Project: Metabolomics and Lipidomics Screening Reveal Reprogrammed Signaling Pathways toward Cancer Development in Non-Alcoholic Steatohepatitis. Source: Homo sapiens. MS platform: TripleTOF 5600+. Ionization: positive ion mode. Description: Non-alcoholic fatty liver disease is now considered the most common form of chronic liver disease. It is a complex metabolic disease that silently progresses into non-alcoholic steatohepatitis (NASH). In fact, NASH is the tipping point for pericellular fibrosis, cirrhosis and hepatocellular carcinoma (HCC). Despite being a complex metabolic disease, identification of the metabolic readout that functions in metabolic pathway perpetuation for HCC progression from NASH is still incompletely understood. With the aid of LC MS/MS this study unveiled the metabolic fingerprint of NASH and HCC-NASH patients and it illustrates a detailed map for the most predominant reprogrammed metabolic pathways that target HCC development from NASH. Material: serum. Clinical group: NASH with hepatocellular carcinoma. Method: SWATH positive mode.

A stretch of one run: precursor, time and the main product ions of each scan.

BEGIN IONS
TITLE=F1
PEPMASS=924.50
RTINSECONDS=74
158.962 15
226.949 100
242.924 28
362.925 34
378.900 8
420.880 7
430.910 47
446.889 8
498.894 24
566.887 23
624.846 6
634.875 26
640.822 8
692.833 8
702.859 23
708.809 6
760.817 7
766.771 7
770.850 39
771.855 8
776.790 11
838.834 22
896.801 10
901.804 15
902.767 22
904.771 12
905.778 9
906.825 48
907.834 9
908.795 9
909.785 10
910.800 9
912.776 22
913.779 6
914.795 6
922.788 12
END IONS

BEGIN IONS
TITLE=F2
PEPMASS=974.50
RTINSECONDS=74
158.962 16
226.950 100
242.924 28
362.924 23
420.884 11
430.911 39
498.897 15
556.859 10
566.888 15
624.846 11
634.871 13
692.823 19
702.857 23
760.821 11
770.847 19
818.790 12
828.801 19
838.837 22
896.795 12
906.829 15
952.804 21
954.756 20
955.771 11
956.748 13
958.780 11
959.790 13
960.757 16
962.742 9
963.778 11
964.782 34
965.782 13
966.776 17
968.765 10
969.791 13
970.759 20
972.768 9
END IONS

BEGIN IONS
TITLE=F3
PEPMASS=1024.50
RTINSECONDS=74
158.964 15
226.952 100
242.925 32
362.926 29
378.901 7
408.917 7
420.885 8
430.913 34
498.901 12
566.881 22
624.848 10
634.879 13
692.831 12
702.870 21
760.809 19
770.846 16
776.809 7
828.793 8
838.842 15
896.783 9
898.790 8
902.747 9
906.818 17
912.780 10
964.797 10
972.768 7
974.819 11
1001.759 11
1002.775 14
1003.793 13
1006.774 10
1008.798 11
1011.771 10
1016.776 9
1017.744 8
1022.758 12
END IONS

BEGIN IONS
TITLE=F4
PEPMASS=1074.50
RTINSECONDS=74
158.964 15
226.952 100
242.926 40
362.925 21
430.911 24
498.899 9
692.828 9
760.830 9
906.838 7
946.733 7
964.762 7
1012.739 7
1018.749 9
1028.673 8
1050.797 16
1051.776 10
1052.772 13
1054.743 17
1056.752 16
1057.756 15
1058.753 23
1060.747 16
1061.761 14
1062.760 13
1063.770 14
1064.717 7
1064.778 8
1065.736 11
1065.803 8
1066.777 30
1067.760 11
1068.758 13
1069.767 13
1070.751 23
1071.789 10
1072.787 12
END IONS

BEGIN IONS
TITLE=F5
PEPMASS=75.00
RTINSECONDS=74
50.015 2
51.020 3
53.001 12
53.017 6
53.037 13
54.002 4
55.054 14
56.050 7
57.033 2
58.995 3
59.048 100
60.049 5
60.083 2
61.027 12
62.021 4
63.020 5
65.039 4
67.020 4
67.989 4
68.054 3
69.045 16
70.064 7
72.081 4
73.064 4
END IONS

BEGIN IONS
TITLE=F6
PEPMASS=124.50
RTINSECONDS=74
55.053 43
56.049 14
58.064 24
59.048 62
59.069 16
61.027 16
64.015 36
65.037 56
66.017 15
67.052 31
68.980 61
69.068 24
69.983 14
70.064 80
70.979 18
72.080 16
73.062 39
77.036 24
79.052 27
80.946 46
81.029 27
81.068 14
83.045 15
84.078 100
90.974 91
91.052 43
93.064 19
107.046 15
109.011 20
109.064 14
110.005 39
115.076 19
116.069 29
117.070 20
118.087 32
121.027 23
END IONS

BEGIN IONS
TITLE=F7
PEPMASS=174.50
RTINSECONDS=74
66.018 5
68.980 18
69.069 5
70.979 4
79.054 4
80.946 11
81.069 6
82.944 7
83.034 6
86.991 5
90.974 100
93.065 6
105.033 4
109.099 4
110.007 16
119.082 4
121.102 4
123.080 4
127.023 14
128.022 5
129.034 8
135.043 4
141.081 5
143.080 4
149.024 17
152.067 5
153.126 6
156.074 5
157.084 11
158.964 5
163.036 6
164.922 6
167.095 4
169.087 6
170.093 6
171.100 7
END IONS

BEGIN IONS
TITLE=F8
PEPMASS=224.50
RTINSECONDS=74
69.069 3
80.946 26
82.943 7
90.974 100
91.049 3
91.978 3
96.919 2
106.948 5
127.022 2
129.067 3
133.100 2
135.115 2
149.021 9
158.962 51
159.967 3
164.918 16
177.056 8
177.125 3
191.073 3
205.158 17
206.161 4
217.160 2
217.192 2
219.174 4
220.181 6
END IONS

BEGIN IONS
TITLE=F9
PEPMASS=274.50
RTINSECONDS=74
57.069 3
80.947 28
82.944 10
90.976 85
96.922 3
148.936 2
149.024 63
150.025 9
158.964 100
159.969 4
160.968 2
164.921 41
175.112 3
186.911 3
191.077 11
192.084 2
204.961 4
205.086 4
206.898 3
216.924 28
218.922 12
222.881 3
226.952 83
227.954 5
228.959 3
232.909 14
263.016 3
END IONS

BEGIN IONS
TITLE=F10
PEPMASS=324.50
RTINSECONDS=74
80.947 64
82.944 25
90.976 91
96.922 13
106.949 17
158.963 29
164.921 100
174.938 13
177.061 46
180.895 7
186.911 7
191.076 93
197.928 11
204.957 30
207.049 11
216.921 61
218.918 20
222.874 7
226.951 27
232.907 21
234.889 6
239.169 11
242.924 31
244.928 11
264.917 7
266.912 5
271.077 6
272.946 59
273.945 7
274.949 15
278.903 14
281.049 6
301.139 41
306.976 21
308.992 5
309.204 9
END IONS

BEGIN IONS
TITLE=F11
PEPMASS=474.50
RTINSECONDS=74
80.946 3
90.975 15
158.963 50
164.918 3
191.076 6
216.921 44
218.918 17
226.949 100
227.953 11
232.901 6
242.924 3
272.942 8
290.864 3
294.937 7
300.893 4
327.049 3
341.016 7
342.867 4
344.866 3
352.895 22
354.894 7
362.925 36
363.927 3
368.876 3
410.853 6
412.853 4
420.883 16
422.880 8
426.841 3
429.087 4
430.091 3
430.913 22
431.913 2
445.119 7
447.118 3
467.098 5
END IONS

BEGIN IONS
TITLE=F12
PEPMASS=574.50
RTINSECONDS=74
90.976 7
158.963 25
216.922 27
218.918 10
226.950 100
227.952 5
232.900 8
234.894 2
242.923 9
272.942 3
284.908 3
294.939 8
300.893 6
352.896 18
354.894 7
358.848 3
362.925 31
368.875 5
378.899 3
410.855 4
412.855 3
420.883 23
422.879 9
426.833 4
430.911 33
431.916 5
436.865 6
446.887 5
488.867 6
490.871 4
494.824 3
498.899 7
504.851 4
556.855 8
558.855 3
566.885 11
END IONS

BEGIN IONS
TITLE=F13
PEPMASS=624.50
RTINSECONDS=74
90.976 5
158.963 23
216.920 33
218.917 13
226.949 100
227.952 8
232.897 8
242.923 11
272.943 5
294.935 6
300.891 5
342.865 6
344.861 4
352.895 24
354.893 9
362.924 36
368.877 6
410.853 10
412.851 8
420.882 25
422.879 10
430.911 32
436.863 6
478.842 9
480.838 6
488.871 20
490.867 7
498.898 21
504.850 6
546.825 7
548.822 5
556.859 12
558.854 5
566.887 11
614.816 9
616.814 6
END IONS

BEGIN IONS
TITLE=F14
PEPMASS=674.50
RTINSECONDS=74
158.963 18
216.922 34
218.920 14
226.950 100
227.954 11
232.896 6
242.925 12
342.870 7
352.897 29
354.894 11
362.926 25
408.917 7
410.856 20
412.852 13
420.883 42
422.882 17
426.837 6
430.911 27
478.843 8
480.836 5
488.871 15
490.868 6
498.899 8
536.799 5
538.789 6
546.829 15
548.827 10
556.857 27
558.856 9
562.812 6
566.885 7
614.814 10
616.817 7
624.844 15
626.844 7
672.772 8
END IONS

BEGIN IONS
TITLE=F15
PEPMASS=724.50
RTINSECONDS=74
158.963 16
216.921 21
218.919 7
226.950 100
227.952 9
242.924 14
294.938 6
342.867 8
352.897 14
362.925 36
368.874 6
400.824 6
410.857 15
412.851 7
420.885 18
430.913 47
436.861 8
478.841 7
488.868 8
498.901 14
536.799 6
538.795 6
546.829 12
556.856 6
566.885 27
572.842 7
604.782 7
614.818 14
624.841 7
634.879 11
672.773 8
674.768 6
682.801 12
692.835 6
702.861 25
708.804 9
END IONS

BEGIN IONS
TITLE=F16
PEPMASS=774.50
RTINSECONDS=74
158.964 18
216.922 24
218.920 8
226.952 100
227.954 9
242.925 13
352.897 29
354.898 10
362.927 35
410.856 16
412.853 9
420.885 39
422.881 14
430.912 39
478.840 9
488.872 24
498.900 21
546.827 12
548.830 9
556.860 23
566.889 13
614.819 16
616.812 14
624.847 33
626.843 10
634.876 20
682.806 14
684.792 11
692.834 21
702.864 13
750.792 19
752.785 18
760.823 34
762.820 15
766.772 10
770.850 21
END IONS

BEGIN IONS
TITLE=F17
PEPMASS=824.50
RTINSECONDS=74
158.963 15
216.921 16
226.950 100
242.925 16
352.896 20
354.892 9
362.926 29
410.854 15
412.851 11
420.884 33
422.880 12
430.912 39
488.870 15
498.896 14
546.831 13
548.826 10
556.861 20
566.886 17
614.816 12
624.850 15
634.875 9
672.771 11
674.776 12
682.804 23
684.801 13
692.832 30
694.832 9
702.862 23
740.766 9
750.786 14
760.825 11
770.847 10
808.754 19
810.758 12
818.781 20
820.779 16
END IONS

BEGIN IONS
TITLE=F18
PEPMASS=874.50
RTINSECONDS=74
158.963 17
216.922 14
226.950 100
242.925 18
352.897 14
362.925 17
410.852 10
420.884 20
422.879 6
430.912 19
488.868 12
498.903 8
546.831 8
556.859 12
614.818 10
616.810 8
624.839 15
672.780 7
674.764 7
682.805 10
684.804 7
692.838 12
740.768 8
742.755 8
750.792 15
752.785 12
760.817 16
762.818 7
818.779 11
820.778 7
828.808 11
857.768 11
862.791 7
864.771 7
866.737 14
870.717 6
END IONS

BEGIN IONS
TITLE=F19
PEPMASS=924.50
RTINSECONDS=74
158.964 19
216.922 15
218.920 6
226.950 100
232.897 6
242.925 20
352.897 8
362.927 22
420.883 10
430.914 22
488.865 6
498.904 8
546.826 7
556.857 6
566.886 9
624.846 6
634.873 6
672.778 6
702.858 7
770.850 10
798.725 7
808.758 9
810.736 9
878.740 8
902.740 15
906.817 16
910.732 7
911.729 9
912.735 15
913.744 7
914.723 9
915.715 10
916.743 10
917.746 7
921.753 8
922.779 8
END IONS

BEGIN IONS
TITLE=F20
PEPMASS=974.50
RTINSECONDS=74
158.964 19
216.924 11
226.952 100
242.925 20
352.899 8
362.929 15
420.886 12
430.916 15
488.869 8
556.859 7
682.809 8
692.829 9
750.786 8
818.773 12
820.770 7
828.810 13
886.772 7
950.733 11
951.742 7
952.723 11
953.728 7
954.750 25
955.746 12
956.746 18
957.737 8
958.752 12
959.759 12
960.729 13
962.715 12
963.738 8
964.788 24
965.782 9
966.745 16
967.761 7
970.713 10
972.748 6
END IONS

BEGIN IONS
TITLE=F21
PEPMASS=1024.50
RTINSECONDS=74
158.963 18
216.921 13
226.950 100
242.925 20
362.925 16
430.912 15
682.803 7
750.791 10
752.794 8
760.812 7
866.734 7
876.750 8
878.751 9
886.762 9
1001.749 9
1002.702 22
1003.712 8
1004.680 21
1005.690 8
1006.705 18
1008.722 8
1009.711 8
1010.698 8
1012.700 22
1013.718 16
1014.711 23
1015.703 11
1016.715 8
1017.729 11
1018.743 11
1019.727 10
1020.729 11
1021.726 7
1022.739 22
END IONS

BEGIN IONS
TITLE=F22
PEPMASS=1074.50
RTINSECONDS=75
158.962 16
216.920 12
226.950 100
242.923 27
362.925 15
430.914 12
944.716 6
954.763 8
1022.731 8
1050.651 7
1050.738 11
1051.711 13
1052.705 27
1053.225 7
1053.715 15
1054.705 10
1055.683 12
1056.727 19
1057.723 17
1058.216 6
1058.718 17
1059.704 12
1060.698 22
1061.734 11
1062.684 27
1063.724 16
1065.704 9
1066.712 14
1067.700 17
1068.734 9
1069.718 9
1070.682 20
1071.697 14
1072.671 21
END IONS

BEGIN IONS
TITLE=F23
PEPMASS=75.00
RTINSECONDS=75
50.015 4
51.021 6
53.002 12
53.018 3
53.038 9
55.054 9
56.964 3
59.049 100
60.048 4
61.029 10
62.025 3
64.000 2
65.038 5
67.023 4
67.053 3
68.051 3
69.044 13
70.065 6
71.032 6
72.079 4
END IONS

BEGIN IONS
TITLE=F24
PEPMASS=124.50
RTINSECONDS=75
51.022 8
53.038 12
55.054 19
56.049 12
58.064 13
59.047 43
64.014 26
65.039 29
67.054 15
68.980 30
69.068 11
70.064 51
73.064 34
77.037 27
79.051 15
80.055 12
80.946 100
81.030 10
81.068 9
82.013 13
82.070 8
82.943 41
83.047 11
84.080 85
90.975 78
91.054 26
93.059 8
95.082 8
108.079 11
109.060 8
109.100 9
110.006 26
116.068 12
118.085 18
121.028 24
122.029 10
END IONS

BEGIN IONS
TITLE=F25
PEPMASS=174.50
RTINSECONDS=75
66.017 5
68.981 11
73.063 5
80.946 30
81.068 5
82.013 5
82.943 17
86.991 4
90.975 100
91.055 4
93.067 5
95.082 4
97.063 4
105.030 4
110.007 16
111.008 3
117.066 5
121.098 4
127.023 15
128.024 4
128.061 6
129.037 6
143.086 4
149.022 12
151.112 4
155.077 6
156.083 6
157.082 16
158.963 10
159.073 3
163.040 5
164.921 10
165.082 4
169.093 9
170.091 6
171.099 15
END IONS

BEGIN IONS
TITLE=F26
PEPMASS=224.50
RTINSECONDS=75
80.947 57
82.944 20
90.976 100
91.979 3
95.083 2
96.922 6
98.918 2
106.950 7
127.025 4
128.061 2
129.070 5
133.101 2
145.101 3
148.935 2
149.022 7
158.964 55
159.968 3
164.921 18
174.941 4
177.060 11
177.127 3
191.081 4
203.051 4
203.146 2
205.160 14
207.175 2
216.921 3
217.159 2
217.197 2
219.175 3
220.183 6
END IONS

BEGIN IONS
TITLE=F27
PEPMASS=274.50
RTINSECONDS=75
57.070 2
80.947 66
82.945 23
90.976 100
96.921 6
120.001 2
121.029 5
138.906 3
148.936 3
148.966 2
149.024 75
150.023 14
150.932 3
158.964 89
159.967 2
161.097 3
164.922 37
175.113 2
177.064 3
191.077 13
204.961 4
205.087 5
206.894 10
208.890 8
216.923 56
217.188 2
218.920 25
222.879 5
226.952 80
227.954 5
232.903 13
235.205 3
239.163 3
255.169 2
257.188 3
263.014 5
END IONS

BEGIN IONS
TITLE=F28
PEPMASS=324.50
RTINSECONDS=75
80.948 62
82.944 20
90.976 37
96.921 8
106.951 5
148.937 3
158.964 15
164.921 34
174.943 6
177.062 19
180.896 4
191.078 43
192.081 3
196.866 4
204.958 8
206.894 20
208.892 16
216.924 100
217.931 4
218.920 35
219.947 6
222.880 5
224.874 4
226.953 22
232.905 14
234.901 4
239.167 5
242.926 16
262.919 6
272.948 15
278.897 5
301.144 41
302.146 9
306.980 14
309.206 5
317.135 4
END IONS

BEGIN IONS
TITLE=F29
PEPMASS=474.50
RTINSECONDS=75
80.946 11
82.943 5
90.975 17
158.963 47
164.919 4
191.075 6
206.893 8
208.890 6
216.922 75
218.919 31
226.951 100
227.954 10
232.899 10
266.849 4
272.943 6
284.909 4
290.864 4
294.940 4
341.017 5
342.868 12
344.865 8
352.898 29
354.896 11
358.851 4
362.926 26
400.826 7
402.825 6
410.855 15
412.852 9
420.884 19
422.883 8
429.089 5
430.915 14
445.115 6
467.101 7
468.098 4
END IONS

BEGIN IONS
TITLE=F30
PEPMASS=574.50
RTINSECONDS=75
90.975 9
158.963 31
206.893 6
216.921 54
218.918 22
226.950 100
227.952 9
232.897 14
234.893 5
242.924 10
294.936 7
300.890 5
306.974 5
342.869 6
352.897 25
354.894 9
362.925 24
368.878 5
390.799 5
392.794 6
400.825 7
402.822 9
410.854 10
412.852 6
420.884 28
422.881 12
426.834 6
430.913 26
436.863 6
460.781 5
468.811 4
488.872 7
526.777 5
546.830 5
556.856 10
566.891 8
END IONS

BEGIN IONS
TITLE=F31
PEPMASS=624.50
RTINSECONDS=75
90.975 8
158.963 24
206.894 5
216.922 53
218.919 21
226.950 100
227.955 6
232.897 11
242.926 8
342.868 11
344.866 7
352.896 28
354.895 11
362.924 20
400.826 9
402.826 10
410.855 21
412.852 13
420.883 25
422.881 9
430.914 16
468.814 7
470.812 6
478.842 12
480.838 10
488.870 15
490.867 7
498.898 9
538.801 8
546.826 8
548.829 5
556.857 7
604.786 7
606.785 8
614.815 11
616.816 8
END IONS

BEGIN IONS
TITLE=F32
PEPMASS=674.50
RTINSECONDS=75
158.963 21
216.921 54
218.919 23
226.950 100
227.952 10
232.896 11
242.926 10
342.867 14
344.865 9
352.896 32
354.893 12
362.925 17
392.796 8
400.827 14
402.823 13
410.855 34
412.853 22
420.883 41
422.880 17
430.912 16
478.843 10
488.870 13
528.767 8
536.799 14
538.800 12
546.830 18
548.826 14
556.858 19
558.858 8
604.788 9
606.786 9
614.821 11
624.851 9
662.742 8
664.741 10
672.775 15
END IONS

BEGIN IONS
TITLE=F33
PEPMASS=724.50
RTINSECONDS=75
158.964 20
216.923 47
218.920 17
226.952 100
232.898 10
242.926 10
342.868 12
352.898 21
362.928 16
392.796 9
400.829 16
402.826 15
410.857 28
412.856 14
420.886 21
430.915 18
468.816 11
470.814 10
478.847 15
488.878 8
528.774 10
536.801 12
538.800 12
546.832 13
566.888 9
594.765 11
596.761 12
604.791 17
606.791 15
614.819 18
664.745 10
672.777 11
674.776 12
682.802 12
702.857 10
722.710 11
END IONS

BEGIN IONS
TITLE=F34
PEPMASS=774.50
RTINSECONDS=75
158.964 20
216.923 42
218.920 15
226.951 100
232.896 9
242.926 13
352.898 25
354.895 10
362.926 19
400.826 10
402.825 12
410.856 20
412.853 13
420.887 30
422.884 11
430.915 18
478.842 11
488.874 16
526.778 8
528.774 9
546.830 12
548.831 10
556.863 12
614.819 15
616.819 14
624.849 18
626.838 10
662.746 10
664.747 13
682.806 14
684.801 13
692.837 14
750.794 18
752.791 18
760.818 22
762.823 9
END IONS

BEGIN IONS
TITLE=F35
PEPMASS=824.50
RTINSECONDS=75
158.962 20
216.921 32
218.918 13
226.950 100
242.924 13
352.896 21
362.925 15
402.825 10
410.856 18
412.851 16
420.884 27
422.880 11
430.913 17
478.840 10
488.871 9
538.797 12
546.826 13
548.825 10
556.861 12
606.785 9
614.818 12
664.743 12
672.776 14
674.775 17
682.806 19
684.806 13
692.837 14
740.755 9
742.761 11
800.721 16
802.713 12
804.715 10
808.748 20
810.748 16
818.781 22
820.771 14
END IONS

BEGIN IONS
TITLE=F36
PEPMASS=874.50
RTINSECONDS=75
158.962 18
216.921 28
218.919 12
226.950 100
232.895 8
242.925 14
352.894 13
362.927 11
402.819 8
410.855 13
412.850 10
420.883 13
478.840 9
488.869 8
556.854 9
604.789 8
614.816 9
672.772 8
674.769 8
722.691 9
730.741 8
732.729 12
740.756 13
742.765 11
750.789 10
752.789 9
790.687 9
800.715 8
856.700 14
858.684 17
860.677 13
862.683 11
866.704 13
868.703 17
870.699 10
872.699 14
END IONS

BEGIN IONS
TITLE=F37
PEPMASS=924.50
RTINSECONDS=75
158.963 18
216.923 26
218.919 10
226.951 100
232.897 8
242.927 16
352.897 8
362.927 10
410.852 7
420.884 7
430.914 6
662.745 6
672.779 7
788.709 6
790.692 9
792.689 8
798.724 9
800.719 11
802.712 6
808.754 8
810.750 8
876.729 8
902.702 10
904.649 9
906.613 8
907.707 9
908.684 8
910.609 7
911.708 9
912.721 6
913.707 6
914.641 12
915.688 8
916.647 14
918.645 12
920.646 12
END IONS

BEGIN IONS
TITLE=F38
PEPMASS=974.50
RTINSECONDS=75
158.965 18
216.923 24
218.922 8
226.953 100
227.955 6
232.898 9
242.926 19
362.929 7
420.886 8
430.921 6
858.684 7
860.685 6
950.688 10
952.686 13
954.626 6
954.756 10
955.697 7
956.662 7
956.745 9
958.679 11
959.667 7
960.674 15
961.671 9
962.687 8
963.660 9
964.674 11
965.674 13
966.568 7
966.682 6
967.662 9
968.674 8
969.677 10
970.688 11
972.664 11
END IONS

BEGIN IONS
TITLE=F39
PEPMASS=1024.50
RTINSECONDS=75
158.964 17
216.922 27
218.919 9
226.951 100
232.895 9
242.926 18
362.926 8
876.732 6
878.737 6
940.685 6
1000.667 10
1001.649 9
1002.667 24
1003.672 16
1004.688 18
1005.678 12
1006.673 17
1007.687 9
1008.682 13
1009.675 9
1010.664 16
1011.663 9
1012.690 26
1013.647 6
1013.720 7
1014.631 11
1014.698 14
1015.687 10
1016.668 13
1018.646 15
1019.622 8
1020.655 14
1021.674 10
1022.635 14
END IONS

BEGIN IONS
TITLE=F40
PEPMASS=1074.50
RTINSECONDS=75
158.962 18
216.921 25
218.918 8
226.950 100
232.894 10
242.924 19
362.924 7
924.653 7
934.685 7
1050.653 19
1051.595 11
1052.616 31
1053.628 15
1054.622 26
1055.612 14
1056.632 23
1057.627 13
1058.604 25
1059.625 11
1060.624 23
1061.651 14
1062.626 31
1063.628 18
1064.631 26
1065.629 11
1066.628 23
1067.638 19
1068.640 21
1070.634 24
1071.662 14
1072.661 23
END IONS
